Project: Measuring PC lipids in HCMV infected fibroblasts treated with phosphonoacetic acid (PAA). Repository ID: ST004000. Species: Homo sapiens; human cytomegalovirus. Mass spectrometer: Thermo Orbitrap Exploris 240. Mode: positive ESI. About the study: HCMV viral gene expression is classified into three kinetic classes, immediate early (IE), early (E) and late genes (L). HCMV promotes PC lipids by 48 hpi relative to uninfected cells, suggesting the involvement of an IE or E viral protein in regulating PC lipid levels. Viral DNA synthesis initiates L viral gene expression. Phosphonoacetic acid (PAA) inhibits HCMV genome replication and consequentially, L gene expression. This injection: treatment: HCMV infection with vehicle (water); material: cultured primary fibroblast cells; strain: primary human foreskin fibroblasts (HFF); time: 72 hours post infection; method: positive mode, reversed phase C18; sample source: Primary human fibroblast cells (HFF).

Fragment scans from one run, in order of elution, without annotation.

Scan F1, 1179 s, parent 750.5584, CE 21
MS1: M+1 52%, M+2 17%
masses = [88.1121, 750.5583]
heights = [100.0, 58.8]

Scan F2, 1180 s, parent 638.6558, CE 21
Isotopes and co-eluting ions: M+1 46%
masses = [75.9702, 102.1277, 160.1685, 480.2850, 538.5386, 553.4014, 562.2859, 625.0213]
heights = [11.0, 100.0, 12.3, 13.0, 14.2, 15.7, 11.6, 14.1]

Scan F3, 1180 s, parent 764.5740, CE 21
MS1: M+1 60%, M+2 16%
masses = [102.1277, 764.5741]
heights = [100.0, 35.0]

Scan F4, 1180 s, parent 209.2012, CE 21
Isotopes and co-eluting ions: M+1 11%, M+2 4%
masses = [149.0232, 167.0339, 209.2010]
heights = [3.9, 0.5, 100.0]

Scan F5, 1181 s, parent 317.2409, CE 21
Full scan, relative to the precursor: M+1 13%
masses = [90.9091, 102.1277, 295.2681]
heights = [9.1, 100.0, 6.9]

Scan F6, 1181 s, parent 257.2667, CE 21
masses = [97.0412, 130.9819, 195.0122, 196.0049, 216.2579, 257.2668]
heights = [1.1, 1.1, 3.3, 2.8, 0.9, 100.0]

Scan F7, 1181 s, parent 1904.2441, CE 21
masses = [269.8317, 303.4264, 309.2164, 807.7839, 879.0582, 927.5926]
heights = [85.9, 88.3, 83.3, 100.0, 86.5, 84.3]

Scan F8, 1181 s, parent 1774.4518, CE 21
masses = [194.5291, 227.5050, 271.6533, 313.1841, 374.1626, 468.5307, 521.4583, 827.0186, 1266.5210, 1352.3286, 1700.3884]
heights = [81.2, 80.3, 75.6, 75.1, 83.5, 94.4, 91.6, 87.3, 100.0, 86.8, 83.9]

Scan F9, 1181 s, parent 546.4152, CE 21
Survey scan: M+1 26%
masses = [156.1383, 256.9806, 274.8832, 430.6711]
heights = [100.0, 29.4, 26.5, 33.0]

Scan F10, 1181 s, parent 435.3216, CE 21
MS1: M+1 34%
masses = [51.0731, 80.9662, 133.8406, 250.0511, 347.8701, 435.3267]
heights = [20.1, 20.7, 18.6, 21.4, 23.1, 100.0]

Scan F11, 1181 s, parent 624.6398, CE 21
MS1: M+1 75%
masses = [88.1120, 157.0549, 198.0960, 221.0847, 239.0943, 270.0850, 389.7035, 426.1724, 503.7600, 513.2540, 530.3159, 537.5313, 565.5678, 624.6371]
heights = [100.0, 6.0, 6.0, 11.5, 9.2, 6.6, 7.5, 6.3, 7.1, 12.2, 10.0, 13.8, 22.2, 61.9]

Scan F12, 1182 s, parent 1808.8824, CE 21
masses = [175.3978, 201.8024, 295.6065, 348.9233, 503.6148, 594.6693, 640.8750, 714.8898]
heights = [95.2, 90.6, 87.6, 87.6, 84.2, 100.0, 98.1, 93.3]

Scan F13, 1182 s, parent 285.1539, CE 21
masses = [64.9827, 116.9662, 120.8823, 159.0131, 201.0601, 203.0852, 241.0909, 243.1070, 285.1544]
heights = [8.3, 29.4, 8.8, 59.7, 45.0, 41.5, 8.5, 69.4, 100.0]

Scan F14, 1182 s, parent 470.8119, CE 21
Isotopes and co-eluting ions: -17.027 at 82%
masses = [110.8560, 145.8180, 151.0724, 246.1934, 265.8034, 408.7889, 420.4774]
heights = [59.6, 73.5, 60.7, 55.9, 60.8, 100.0, 76.9]

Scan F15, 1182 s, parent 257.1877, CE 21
masses = [194.0102, 195.0124, 196.0053, 236.2799, 257.1875]
heights = [1.0, 3.7, 1.6, 1.0, 100.0]

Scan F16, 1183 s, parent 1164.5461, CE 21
masses = [152.8845, 261.7985, 301.0937, 302.2311, 461.9095, 499.2483, 607.1461, 660.2831, 662.3675, 789.1095, 1021.2848, 1048.4316]
heights = [94.9, 79.2, 80.0, 89.3, 90.1, 90.2, 86.9, 90.2, 82.8, 81.1, 79.6, 100.0]

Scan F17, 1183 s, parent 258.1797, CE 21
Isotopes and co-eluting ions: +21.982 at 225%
masses = [68.0225, 93.8751, 108.0359, 121.1092, 127.1490, 164.1277, 196.0045, 258.1787]
heights = [2.9, 2.8, 2.7, 2.8, 2.8, 2.9, 8.2, 100.0]

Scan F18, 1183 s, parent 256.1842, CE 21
masses = [88.0756, 125.1073, 194.0093, 256.1841]
heights = [0.5, 0.5, 4.1, 100.0]

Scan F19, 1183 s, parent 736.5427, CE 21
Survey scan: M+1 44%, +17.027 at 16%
masses = [102.1278, 280.7395, 378.9464, 495.2650, 607.3932, 663.4532, 736.5422]
heights = [3.2, 3.2, 3.2, 6.5, 7.4, 15.3, 100.0]

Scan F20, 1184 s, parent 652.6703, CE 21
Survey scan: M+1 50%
masses = [88.1120, 140.8412, 237.9005, 249.2907, 364.2275, 565.5666, 652.6707]
heights = [100.0, 5.9, 5.8, 5.3, 6.6, 12.1, 27.9]

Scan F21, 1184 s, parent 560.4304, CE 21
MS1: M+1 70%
masses = [61.9652, 64.9775, 165.1142, 170.1543, 256.8055, 307.9667, 315.7833, 471.7030]
heights = [54.1, 53.2, 55.5, 100.0, 71.5, 60.3, 66.7, 56.2]

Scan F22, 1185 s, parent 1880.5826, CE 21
masses = [175.7847, 308.5571, 424.6124, 453.1661, 521.8876, 1498.4343]
heights = [87.2, 94.6, 95.0, 85.0, 85.5, 100.0]

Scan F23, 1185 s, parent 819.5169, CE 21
masses = [102.1279, 118.1314, 156.1749, 180.9220, 306.7535, 408.3119, 409.7139, 461.8369, 648.6927]
heights = [48.2, 52.7, 100.0, 47.5, 44.1, 53.1, 54.6, 45.1, 51.8]

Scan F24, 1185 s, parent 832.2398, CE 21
masses = [168.1739, 170.1545, 170.1906, 221.0845, 239.0948, 281.0495, 299.0617, 355.0701, 359.0283, 398.9828, 429.0898, 586.5265, 614.8528, 832.2409]
heights = [9.2, 10.4, 15.4, 14.0, 13.6, 11.2, 20.8, 82.1, 12.1, 10.3, 10.9, 9.7, 10.0, 100.0]

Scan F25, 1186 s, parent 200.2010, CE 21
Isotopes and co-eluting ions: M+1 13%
masses = [140.1433, 200.2009]
heights = [33.9, 100.0]

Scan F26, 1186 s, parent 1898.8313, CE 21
masses = [806.4144, 1054.5471, 1748.2225, 1770.5562]
heights = [89.4, 81.1, 94.8, 100.0]

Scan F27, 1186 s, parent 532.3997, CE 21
masses = [84.9207, 142.1228, 229.7425, 335.0930, 429.7646, 451.2062]
heights = [28.6, 100.0, 28.1, 28.9, 27.2, 31.8]

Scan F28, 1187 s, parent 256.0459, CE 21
masses = [125.1072, 194.0092, 256.0460]
heights = [9.8, 61.1, 100.0]

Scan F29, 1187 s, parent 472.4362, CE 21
masses = [59.9858, 102.1279, 130.0245, 148.1684, 282.6880]
heights = [39.2, 100.0, 40.2, 44.2, 40.2]

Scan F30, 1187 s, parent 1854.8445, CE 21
masses = [161.6514, 249.6125, 283.5718, 1128.2173, 1497.4528, 1516.3431, 1752.7396, 1792.0264, 1824.0005]
heights = [66.2, 84.7, 82.0, 74.5, 78.3, 100.0, 89.4, 78.8, 87.1]
